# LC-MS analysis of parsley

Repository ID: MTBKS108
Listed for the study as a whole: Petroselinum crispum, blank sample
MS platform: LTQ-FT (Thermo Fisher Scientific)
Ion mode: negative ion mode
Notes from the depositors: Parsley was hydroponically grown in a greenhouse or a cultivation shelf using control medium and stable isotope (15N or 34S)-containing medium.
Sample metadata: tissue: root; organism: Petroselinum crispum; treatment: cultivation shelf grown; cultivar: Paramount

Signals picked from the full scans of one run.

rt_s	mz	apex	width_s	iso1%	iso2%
2442	567.229	1.7e4	19	25	-
2442	613.177	1.5e4	23	-	-
2445	367.103	3.1e4	26	16	-
2445	535.182	2.6e4	23	-	-
2445	995.268	2.3e4	19	42	-
2445	659.183	1.9e4	19	39	14
2445	441.134	1.9e4	14	-	-
2445	417.177	1.7e4	19	-	-
2445	785.251	1.6e4	21	38	-
2445	685.271	1.4e4	16	37	-
2445	781.219	1.4e4	28	-	-
2447	589.177	6.0e4	53	26	-
2447	695.219	3.0e4	19	32	-
2447	646.162	2.7e4	17	30	-
2447	683.255	2.5e4	14	34	-
2447	471.208	1.8e4	14	25	-
2447	501.161	1.8e4	16	23	-
2447	419.192	1.7e4	19	26	-
2449	877.240	6.0e4	16	47	14
2449	181.072	1.3e4	103	-	-
2451	415.161	2.2e4	16	20	-
2454	757.256	4.9e4	16	36	-
2454	495.208	1.3e4	34	-	-
2456	623.198	6.0e4	29	32	-
2456	463.218	1.7e4	16	25	-
2456	531.136	1.5e4	29	-	-
2458	359.081	2.8e4	18	16	-
2458	571.203	1.8e4	15	37	-
2461	841.205	1.8e4	15	38	-
2461	615.229	1.6e4	13	33	-
2461	581.187	1.5e4	22	49	-
2461	341.124	1.3e4	18	20	-
2463	477.198	1.5e4	22	-	-
2463	513.161	1.4e4	22	31	-
2465	517.156	5.9e4	17	26	-
2465	525.219	2.3e4	22	28	-
2465	363.112	1.6e4	29	20	-
2465	761.266	1.3e4	20	-	-
2467	511.146	3.9e4	17	26	-
2467	973.378	3.1e4	11	49	-
2467	391.161	2.1e4	15	19	-
2467	697.235	1.8e4	20	36	-
2467	811.288	1.6e4	15	-	-
2467	1051.354	1.6e4	15	50	-
2467	883.252	1.5e4	15	68	-
2469	1045.343	2.9e4	13	43	24
2469	639.251	1.7e4	15	-	-
2469	181.071	1.5e4	68	-	-
2469	1157.396	1.4e4	16	54	-
2469	487.092	1.3e4	22	27	-
2469	614.185	1.3e4	9	-	-
2471	596.183	4.0e4	13	16	-
2471	667.209	3.0e4	13	31	-
2471	569.165	2.8e4	13	39	32
2471	973.284	2.1e4	13	33	18
2471	750.283	1.9e4	13	32	-
2471	588.193	1.4e4	18	27	-
2471	473.167	1.4e4	20	-	-
2474	629.209	3.2e4	20	33	-
2474	389.182	2.9e4	14	-	-
2474	923.377	2.6e4	11	38	-
2474	886.300	2.6e4	14	44	-
2474	1167.366	2.4e4	14	58	-
2474	521.188	1.4e4	29	-	-
2476	761.288	1.9e4	14	37	-
2476	724.209	1.8e4	16	46	-
2476	553.178	1.5e4	22	-	-
2476	614.172	1.3e4	16	-	-
2478	815.262	4.6e4	14	39	-
2478	1005.274	2.3e4	15	52	-
2478	1099.315	1.5e4	11	59	-
2480	597.146	5.6e4	24	23	-
2480	491.177	5.0e4	15	22	-
2480	837.341	4.1e4	13	44	-
2480	603.157	2.5e4	26	35	-
2480	835.326	2.0e4	15	50	-
2480	711.214	1.2e4	15	-	-
2483	773.215	6.0e4	15	39	13
2483	833.309	4.3e4	10	43	-
2483	805.293	3.8e4	13	40	-
2483	747.309	1.9e4	13	-	-
2483	465.234	1.8e4	17	-	-
2483	727.209	1.6e4	15	33	-
2483	227.077	1.2e4	50	-	-
2485	861.267	6.8e4	13	42	-
2485	567.209	1.5e4	22	30	-
2485	652.261	1.3e4	15	45	-
2485	851.262	1.2e4	15	52	-
2487	477.107	1.8e4	26	-	-
2487	744.280	1.6e4	12	-	-
2487	745.293	1.4e4	21	39	-
2489	461.203	3.2e4	17	20	-
2489	518.167	1.4e4	24	-	-
2491	552.157	4.7e4	15	20	-
2491	575.271	2.8e4	15	34	-
2491	618.204	2.5e4	15	-	-
2491	609.146	2.3e4	17	28	-
2491	933.268	2.1e4	15	46	-
2491	623.183	2.0e4	15	34	33
2491	785.251	1.9e4	24	41	-
2491	525.138	1.7e4	15	23	34
2491	979.332	1.6e4	10	52	-
2491	819.271	1.5e4	34	-	-
2491	463.219	1.5e4	24	34	-
2493	961.355	2.2e4	13	55	-
2493	513.161	1.9e4	17	29	-
2493	643.261	1.8e4	15	31	-
2493	843.221	1.2e4	13	-	-
2495	479.156	7.0e4	17	23	-
2495	761.230	3.1e4	19	45	-
2495	575.235	3.1e4	15	18	-
2495	753.261	2.0e4	17	30	-
2497	471.187	4.7e4	19	21	-
2497	563.141	3.7e4	23	-	-
2497	643.097	2.9e4	21	19	-
2499	705.204	4.0e4	15	36	12
2499	423.130	2.9e4	10	23	-
2499	549.125	1.7e4	32	30	-
2499	775.266	1.3e4	15	46	-
2501	447.151	6.2e4	19	22	-
2503	503.177	4.2e4	17	18	-
2503	699.250	2.9e4	17	37	-
2503	403.161	1.7e4	21	27	-
2505	749.230	3.4e4	12	32	-
2505	938.448	1.3e4	15	42	-
2508	1099.332	5.0e4	19	50	20
2508	585.182	3.6e4	19	28	-
2508	841.314	2.5e4	15	53	-
2508	585.146	1.6e4	19	-	-
2508	459.187	1.4e4	15	-	-
2510	877.371	1.5e4	15	49	-
2510	546.219	1.4e4	21	25	-
2512	353.051	5.0e4	34	20	-
2512	651.193	3.1e4	17	29	-
2512	634.272	2.0e4	17	29	-
2512	879.387	1.5e4	17	39	-
2512	595.188	1.5e4	21	-	-
2512	549.183	1.5e4	15	-	-
2514	835.360	7.3e4	15	40	12
2514	373.187	5.5e4	19	18	-
2514	1015.368	2.4e4	13	52	15
2514	605.172	2.3e4	17	20	-
2514	737.230	2.2e4	21	44	-
2514	1199.406	2.0e4	15	66	-
2514	889.335	1.6e4	13	56	-
2514	923.284	1.5e4	13	70	-
2514	861.283	1.4e4	17	51	-
2514	542.188	1.2e4	15	-	-
2516	589.177	7.2e4	19	28	-
2516	613.214	2.9e4	15	30	-
2516	939.315	2.7e4	15	57	20
2519	595.167	6.7e4	19	39	8
2519	495.151	2.2e4	21	25	-
2519	953.366	2.1e4	15	52	-
2519	949.356	1.5e4	11	47	-
2519	480.172	1.4e4	21	-	-
2521	181.072	1.5e4	11	-	-
2521	659.219	1.2e4	19	-	-
2523	545.151	5.6e4	26	25	-
2523	607.167	2.1e4	17	33	-
2523	741.355	1.3e4	17	-	-
2525	583.224	2.3e4	37	28	-
2525	500.178	1.9e4	17	26	-
2527	625.307	2.0e4	15	26	-
2527	726.196	1.8e4	15	-	-
2529	733.292	2.7e4	13	33	-
2529	653.136	1.5e4	17	30	-
2529	409.125	1.4e4	15	-	-
2531	841.204	1.6e4	17	35	-
2533	593.209	5.0e4	22	25	-
2533	665.219	2.0e4	22	33	-
2533	387.130	1.9e4	15	16	-
2533	1117.378	1.3e4	15	64	-
2535	501.161	2.4e4	18	28	-
2535	599.198	1.6e4	18	29	-
2535	593.282	1.5e4	20	-	-
2535	589.120	1.4e4	15	26	-
2538	479.213	3.9e4	18	21	-
2540	695.219	3.5e4	20	36	-
2540	641.209	2.5e4	18	28	-
2540	575.235	2.2e4	13	24	-
2540	727.245	1.4e4	16	30	-
2540	493.193	1.3e4	18	-	-
2540	181.071	1.3e4	81	-	-
2542	585.182	4.0e4	16	29	-
2542	421.081	2.8e4	22	16	-
2544	501.211	1.7e4	16	34	36
2544	556.131	1.3e4	20	30	-
2546	959.377	5.8e4	14	52	13
2546	528.230	3.9e4	18	28	-
2546	594.277	3.0e4	16	31	-
2546	987.279	2.9e4	14	49	16
2546	622.177	2.6e4	20	29	-
2546	955.346	1.8e4	20	47	-
2546	1045.340	1.8e4	16	47	29
2546	599.256	1.3e4	16	-	-
2546	331.082	1.3e4	20	-	-
2549	551.177	3.7e4	17	21	-
2551	683.219	3.5e4	15	33	-
2551	482.287	2.4e4	11	-	-
2551	851.355	1.7e4	11	53	-
2551	524.199	1.4e4	32	23	-
2551	761.266	1.3e4	35	-	-
2553	461.203	3.1e4	34	22	-
2553	893.272	1.7e4	15	39	-
2553	547.240	1.5e4	13	-	-
2553	633.167	1.5e4	19	29	-
2555	795.199	4.7e4	21	36	10
2555	477.107	4.6e4	26	20	-
2555	637.177	2.9e4	23	30	-
2555	421.208	2.1e4	16	21	-
2555	419.192	1.6e4	16	19	-
2555	591.266	1.3e4	36	-	-
2559	705.251	2.1e4	16	44	-
2559	547.204	2.0e4	16	28	21
2559	847.325	1.3e4	23	46	-
2559	854.236	1.2e4	16	39	-
2561	897.194	1.3e4	14	44	-
2563	535.182	6.6e4	16	27	-
2563	431.175	3.2e4	21	20	-
2563	579.208	1.6e4	16	38	-
2565	693.204	5.4e4	19	32	-
2565	549.162	2.6e4	19	26	-
2565	729.261	1.8e4	15	27	-
2565	181.071	1.6e4	148	-	-
2565	975.301	1.4e4	11	58	-
2565	545.188	1.3e4	20	-	-
2567	591.193	7.0e4	22	26	-
2567	905.310	6.2e4	13	46	15
2567	535.167	2.7e4	13	28	-
2567	489.162	2.4e4	16	33	-
2567	579.136	1.9e4	15	23	-
2570	1027.406	2.3e4	14	65	21
2570	951.371	1.7e4	16	55	-
2572	703.225	1.6e4	33	43	-
2572	614.151	1.4e4	31	-	-
2572	945.342	1.3e4	10	-	-
2572	690.917	1.3e4	22	-	-
2575	341.124	4.2e4	19	18	-
2575	565.182	3.8e4	14	-	-
2575	861.320	3.1e4	14	49	-
2575	1209.375	2.4e4	17	58	19
2575	723.251	2.4e4	19	34	-
2575	1007.291	1.4e4	14	-	-
2575	565.215	1.3e4	19	24	-
2577	653.209	4.1e4	21	33	-
2577	1168.428	3.6e4	15	69	-
2577	555.165	3.5e4	21	33	32
2577	1085.349	2.8e4	10	52	-
2577	514.187	2.3e4	12	32	54
2577	113.040	1.7e4	17	-	-
2577	181.072	1.5e4	126	-	-
2577	1085.328	1.3e4	14	54	-
2579	515.178	5.5e4	19	22	-
2579	1135.377	2.0e4	10	34	-
2579	619.173	1.9e4	17	57	-
2579	552.737	1.4e4	22	-	-
2579	1075.363	1.3e4	19	-	-
2582	371.135	5.0e4	17	-	-
2582	561.183	2.3e4	22	29	-
2582	622.207	1.8e4	15	-	-
2582	753.211	1.4e4	17	-	-
2582	751.268	1.3e4	12	-	-
2584	682.184	1.4e4	17	-	-
2587	357.119	2.6e4	16	16	-
2587	643.225	1.5e4	14	29	-
2589	585.183	1.9e4	19	28	-
2589	549.183	1.4e4	16	-	-
2591	593.151	3.3e4	11	26	-
2591	732.214	3.0e4	14	30	-
2591	609.146	2.5e4	18	31	-
2591	599.162	1.6e4	19	35	-
2593	618.278	2.6e4	26	26	-
2593	583.225	1.7e4	18	22	-
2596	741.224	3.3e4	14	35	16
2596	695.219	2.6e4	27	33	-
2598	509.224	4.6e4	16	-	-
2598	775.245	3.3e4	16	39	10
2598	593.209	2.9e4	16	24	58
2598	565.156	2.0e4	21	23	-
2598	645.167	1.2e4	18	-	-
2600	495.208	3.4e4	16	22	-
2600	533.134	3.0e4	16	24	-
2600	397.114	1.3e4	23	19	-
2600	417.177	1.3e4	27	-	-
2603	451.092	1.4e4	23	-	-
2605	689.245	6.3e4	25	39	10
2605	519.172	5.9e4	16	24	-
2605	473.166	4.7e4	14	18	-
2605	533.188	3.0e4	14	21	-
2605	589.214	2.7e4	16	22	-
2605	819.272	2.3e4	14	35	-
2605	824.226	1.6e4	11	39	-
2607	1315.382	3.2e4	11	47	-
2607	1093.364	3.1e4	11	50	18
2607	849.246	2.5e4	16	35	-
2607	443.029	2.0e4	23	-	-
2607	683.183	2.0e4	16	28	-
2607	637.177	1.8e4	16	38	-
2607	1035.358	1.7e4	16	69	-
2607	534.170	1.4e4	18	-	-
2607	653.229	1.2e4	18	31	-
2610	573.183	6.6e4	14	23	-
2610	682.183	2.2e4	18	-	-
2610	753.210	1.9e4	16	58	-
2610	1153.365	1.9e4	14	56	-
2610	571.219	1.9e4	29	34	-
2610	1061.302	1.8e4	11	53	-
2610	579.209	1.8e4	18	36	-
2610	614.161	1.5e4	22	-	-
2610	619.205	1.2e4	16	-	-
2612	371.135	6.1e4	18	19	-
2612	975.301	3.4e4	13	46	-
2612	595.225	3.3e4	43	28	-
2612	1307.429	1.9e4	13	67	57
2612	1193.381	1.6e4	11	60	-
2614	203.082	2.5e4	9	-	-
2614	971.259	2.4e4	13	57	-
2614	619.174	1.8e4	15	-	-
2614	647.219	1.6e4	29	30	-
2614	967.314	1.6e4	11	41	-
2614	547.168	1.4e4	15	-	-
2616	1155.381	2.6e4	13	56	-
2616	849.260	1.9e4	11	-	-
2616	669.218	1.8e4	13	37	-
2616	607.167	1.5e4	15	31	-
2616	1027.332	1.4e4	22	62	-
2616	653.172	1.3e4	17	-	-
2618	631.178	5.7e4	13	30	-
2618	963.305	4.1e4	13	56	-
2618	711.251	4.0e4	15	31	-
2618	347.117	3.6e4	19	-	-
2620	883.242	2.0e4	13	45	-
2620	1083.416	1.7e4	13	34	-
2620	514.187	1.4e4	15	-	-
2620	595.297	1.4e4	13	41	-
2620	988.329	1.3e4	13	-	-
2623	453.140	5.7e4	13	18	-
2623	623.191	4.3e4	15	27	-
2623	1085.389	2.5e4	17	62	-
2623	697.235	1.5e4	13	-	-
2623	587.235	1.4e4	10	-	-
2623	747.226	1.2e4	15	58	-
2625	551.130	3.3e4	26	-	-
2625	463.219	2.8e4	15	24	-
2625	687.250	2.4e4	15	34	-
2625	805.257	2.2e4	17	47	-
2625	1081.332	2.1e4	30	66	24
2625	641.173	1.5e4	13	56	-
2625	693.131	1.2e4	15	-	-
2625	549.219	1.2e4	13	-	-
2627	917.320	4.0e4	15	54	-
2627	641.245	1.9e4	13	-	-
2627	231.077	1.3e4	24	-	-
2629	709.189	1.9e4	13	28	-
2629	657.203	1.3e4	15	-	-
2631	605.236	3.1e4	15	38	-
2631	691.236	2.0e4	35	-	-
2631	614.175	1.6e4	19	-	-
2631	683.313	1.4e4	13	-	-
2631	690.944	1.4e4	15	-	-
2631	375.166	1.2e4	17	-	-
2633	533.167	5.1e4	17	-	-
2633	991.336	2.0e4	37	75	24
2633	457.146	1.6e4	41	-	-
2633	573.124	1.5e4	24	34	-
2633	605.062	1.3e4	28	-	-
2635	827.217	5.5e4	20	48	12
2635	551.132	4.6e4	16	15	14
2635	321.073	1.8e4	26	-	-
2635	404.110	1.5e4	33	-	-
2635	881.135	1.4e4	24	53	39
2635	589.098	1.3e4	26	-	-
2635	604.054	1.3e4	26	-	-
2635	741.215	1.3e4	16	60	-
2637	831.319	4.7e4	18	42	10
2637	1061.391	4.3e4	16	59	18
2637	645.167	3.1e4	20	33	-
2637	987.327	2.3e4	18	-	-
2637	855.211	1.9e4	16	34	-
2637	591.193	1.5e4	42	-	-
2637	579.136	1.4e4	20	28	-
2637	465.140	1.4e4	13	-	-
2637	803.262	1.3e4	9	-	-
2642	777.236	1.6e4	14	42	-
2642	547.167	1.6e4	16	20	-
2644	843.210	3.9e4	20	38	13
2644	819.247	1.5e4	16	52	-
2644	847.294	1.2e4	24	-	-
2647	543.172	4.2e4	16	23	-
2647	569.245	2.5e4	13	34	-
2647	763.209	1.7e4	50	45	-
2649	693.251	2.1e4	25	33	-
2649	885.293	1.9e4	20	46	-
2649	951.252	1.8e4	20	49	-
2649	823.220	1.5e4	18	41	-
2651	1001.269	2.4e4	15	62	-
2651	761.267	2.3e4	55	45	-
2651	547.146	1.7e4	15	-	-
2651	805.219	1.6e4	18	-	-
